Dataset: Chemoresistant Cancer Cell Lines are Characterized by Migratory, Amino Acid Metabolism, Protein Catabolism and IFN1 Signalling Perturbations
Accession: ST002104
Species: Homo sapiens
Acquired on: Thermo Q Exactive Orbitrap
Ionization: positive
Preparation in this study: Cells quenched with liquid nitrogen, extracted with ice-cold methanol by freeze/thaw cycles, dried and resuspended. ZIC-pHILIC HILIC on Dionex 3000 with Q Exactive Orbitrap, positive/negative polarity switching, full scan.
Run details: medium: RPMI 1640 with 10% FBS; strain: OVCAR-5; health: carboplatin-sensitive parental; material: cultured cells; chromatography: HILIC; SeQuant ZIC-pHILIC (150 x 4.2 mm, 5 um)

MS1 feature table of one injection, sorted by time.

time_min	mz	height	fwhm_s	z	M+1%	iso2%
15.63	885.797	2.5e6	32	-	-	-
15.63	695.851	2.4e6	33	-	-	-
15.63	611.869	2.1e6	35	-	-	-
15.63	331.932	1.3e6	10	-	-	-
15.63	128.992	1.2e6	12	-	-	-
15.63	780.810	1.0e6	6	-	-	-
15.63	1054.759	7.8e5	12	-	-	-
15.63	402.910	6.3e5	7	-	-	-
15.63	707.878	6.0e5	8	-	-	-
15.65	198.085	1.3e6	11	-	-	-
15.65	342.886	1.0e6	34	-	-	-
15.65	927.787	8.8e5	32	-	-	-
15.65	98.310	8.0e5	15	-	-	-
15.65	129.699	7.9e5	10	-	-	-
15.65	144.967	7.2e5	12	-	-	-
15.65	265.960	7.1e5	11	-	-	-
15.65	128.215	7.1e5	10	-	-	-
15.65	437.896	6.9e5	9	-	-	-
15.65	415.224	6.9e5	43	-	-	-
15.65	645.880	5.5e5	8	-	-	-
15.66	159.076	2.3e6	14	-	-	-
15.66	382.905	1.3e6	36	-	-	-
15.66	633.349	8.2e5	21	-	-	-
15.66	813.843	7.0e5	5	-	-	-
15.66	866.752	6.4e5	8	-	-	-
15.66	656.833	6.1e5	10	-	-	-
15.66	832.815	5.7e5	7	-	-	-
15.68	1041.768	1.8e6	27	-	-	-
15.68	843.303	1.4e6	30	-	-	-
15.68	298.923	1.1e6	45	-	-	-
15.68	1000.277	7.7e5	15	-	-	-
15.68	371.925	6.4e5	7	-	-	-
15.69	717.833	2.6e6	34	-	-	-
15.69	128.944	2.5e6	44	-	-	-
15.69	643.839	2.4e6	30	-	-	-
15.69	154.947	2.1e6	41	-	-	-
15.69	844.774	1.5e6	31	-	-	-
15.69	1053.761	1.4e6	31	-	-	-
15.69	128.914	1.2e6	9	-	-	-
15.69	1137.243	8.6e5	19	-	-	-
15.69	196.884	6.0e5	14	-	-	-
15.71	1231.713	1.5e6	30	-	-	-
15.71	477.332	1.2e6	115	-	-	-
15.71	88.979	1.2e6	15	-	-	-
15.71	561.895	1.1e6	32	-	-	-
15.71	980.268	7.7e5	14	-	-	-
15.71	1273.705	6.3e5	15	-	-	-
15.71	146.968	5.7e5	15	-	-	-
15.71	144.937	5.7e5	32	-	-	-
15.72	759.322	1.6e6	10	-	-	-
15.72	1083.757	1.4e6	30	-	-	-
15.72	874.304	1.3e6	24	-	-	-
15.72	696.817	1.0e6	9	-	-	-
15.72	86.536	8.4e5	7	-	-	-
15.72	488.871	6.9e5	29	-	-	-
15.72	1011.769	6.9e5	18	-	-	-
15.72	764.739	6.8e5	8	-	-	-
15.74	486.838	3.2e6	40	-	-	-
15.74	1094.750	2.7e6	27	-	-	-
15.74	685.829	2.6e6	33	-	-	-
15.74	413.861	1.3e6	17	-	-	-
15.74	425.868	9.7e5	35	-	-	-
15.74	664.350	9.6e5	30	-	-	-
15.74	694.785	6.2e5	11	-	-	-
15.75	128.970	1.5e6	20	-	-	-
15.75	403.886	1.3e6	32	-	-	-
15.75	612.872	1.2e6	43	-	-	-
15.75	812.304	9.7e5	29	-	-	-
15.75	128.994	9.6e5	7	-	-	-
15.75	448.851	7.3e5	7	-	-	-
15.77	530.828	3.4e6	35	-	-	-
15.77	128.936	2.3e6	9	-	-	-
15.77	169.949	1.9e6	35	-	-	-
15.77	1138.738	1.3e6	9	-	-	-
15.77	634.852	1.2e6	38	-	-	-
15.77	571.851	1.2e6	33	-	-	-
15.77	675.841	7.9e5	7	-	-	-
15.77	739.815	7.8e5	35	-	-	-
15.77	1209.732	7.7e5	25	-	-	-
15.77	168.931	7.5e5	20	-	-	-
15.77	1064.251	7.4e5	12	-	-	-
15.77	253.932	6.1e5	31	-	-	-
15.77	1106.241	6.0e5	14	-	-	-
15.77	135.637	5.5e5	33	-	-	-
15.77	217.999	5.5e5	21	-	-	-
15.78	948.778	1.3e6	30	-	-	-
15.78	864.791	1.1e6	31	-	-	-
15.78	958.787	9.8e5	7	-	-	-
15.78	404.734	8.1e5	23	-	-	-
15.78	1199.744	7.6e5	22	-	-	-
15.78	404.887	7.2e5	39	-	-	-
15.78	318.885	6.9e5	6	-	-	-
15.80	1221.727	1.6e6	29	-	-	-
15.80	487.869	1.4e6	34	-	-	-
15.80	854.295	1.0e6	29	-	-	-
15.80	907.777	7.1e5	21	-	-	-
15.81	128.939	2.6e6	6	-	-	-
15.81	863.815	1.4e6	34	-	-	-
15.81	144.964	1.3e6	6	-	-	-
15.81	1012.739	1.3e6	30	-	-	-
